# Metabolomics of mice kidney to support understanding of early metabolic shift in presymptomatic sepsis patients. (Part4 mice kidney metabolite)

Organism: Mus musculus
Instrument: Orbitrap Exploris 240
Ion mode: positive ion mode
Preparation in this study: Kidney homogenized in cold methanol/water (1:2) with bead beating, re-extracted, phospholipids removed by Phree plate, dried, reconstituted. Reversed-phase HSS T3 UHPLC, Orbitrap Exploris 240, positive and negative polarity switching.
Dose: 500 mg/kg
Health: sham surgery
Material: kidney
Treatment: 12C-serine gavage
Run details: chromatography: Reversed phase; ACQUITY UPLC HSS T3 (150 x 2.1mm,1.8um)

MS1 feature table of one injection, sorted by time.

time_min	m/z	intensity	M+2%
4.93	165.041	6.9e5	-
4.93	222.656	5.3e5	-
4.93	186.039	2.3e5	-
4.93	388.238	2.2e5	-
4.94	153.066	1.2e6	-
4.94	251.064	5.7e5	-
4.94	154.050	4.5e5	-
4.94	113.035	3.0e5	-
4.94	238.144	3.0e5	-
4.94	260.197	2.8e5	-
4.94	439.724	2.2e5	-
4.94	175.048	2.1e5	-
4.95	253.118	8.4e5	-
4.95	262.165	7.5e5	-
4.95	430.241	4.4e5	-
4.95	225.232	2.7e5	-
4.95	291.672	2.3e5	-
4.95	356.745	2.2e5	-
4.96	389.203	3.0e5	-
4.96	398.204	2.6e5	-
4.96	112.050	2.1e5	-
4.97	292.133	3.4e5	-
4.97	231.134	2.5e5	-
4.99	208.100	1.1e6	-
4.99	482.236	8.1e5	-
4.99	384.704	3.8e5	-
4.99	122.027	3.1e5	-
4.99	74.060	2.4e5	-
4.99	331.198	2.3e5	-
4.99	264.144	2.2e5	-
5.00	385.129	1.6e6	-
5.00	239.103	1.0e6	-
5.00	131.070	5.3e5	-
5.01	225.121	3.4e5	-
5.01	244.129	3.2e5	-
5.01	246.206	2.0e5	-
5.01	562.674	2.0e5	-
5.02	222.112	1.2e6	-
5.02	498.256	9.0e5	-
5.02	246.145	8.9e5	-
5.02	467.267	4.1e5	-
5.02	490.287	3.2e5	-
5.03	271.500	4.9e5	-
5.03	406.746	3.9e5	-
5.03	437.251	2.2e5	-
5.03	70.065	2.0e5	-
5.04	387.272	1.4e6	-
5.04	632.842	1.2e6	-
5.04	257.113	8.6e5	-
5.04	80.049	7.3e5	-
5.04	422.230	6.3e5	-
5.04	359.241	5.2e5	-
5.04	359.265	4.4e5	-
5.05	307.044	1.5e6	8
5.05	471.220	9.6e5	-
5.05	515.192	9.2e5	-
5.05	369.013	3.9e5	-
5.05	370.209	3.2e5	-
5.05	459.292	3.2e5	-
5.05	599.091	3.0e5	-
5.05	313.125	2.5e5	-
5.05	187.108	2.5e5	-
5.06	310.176	1.7e6	3
5.06	575.125	9.4e5	-
5.06	630.167	7.2e5	-
5.06	138.043	5.5e5	-
5.06	153.066	4.9e5	-
5.06	129.055	3.4e5	-
5.06	460.288	3.0e5	-
5.06	317.182	2.1e5	-
5.08	417.246	2.0e6	-
5.08	442.769	1.3e6	-
5.08	217.118	9.0e5	-
5.08	117.959	8.3e5	-
5.08	388.256	4.9e5	-
5.08	416.005	3.5e5	-
5.08	375.235	2.1e5	-
5.08	147.076	2.1e5	-
5.09	307.122	1.4e6	-
5.09	123.055	1.0e6	-
5.09	201.123	5.8e5	-
5.09	274.176	4.4e5	-
5.09	316.187	3.6e5	-
5.09	542.623	3.3e5	-
5.09	345.225	3.1e5	-
5.09	479.256	2.4e5	-
5.09	290.135	2.0e5	-
5.09	502.785	1.9e5	-
5.10	223.118	1.0e6	-
5.10	342.166	3.4e5	-
5.10	466.239	2.2e5	-
5.10	423.224	2.1e5	-
5.10	517.273	2.1e5	-
5.11	269.113	4.2e5	-
5.11	286.679	3.2e5	-
5.11	374.240	3.0e5	-
5.11	572.352	2.5e5	-
5.11	411.236	2.3e5	-
5.11	359.265	2.1e5	-
5.12	284.099	1.4e6	-
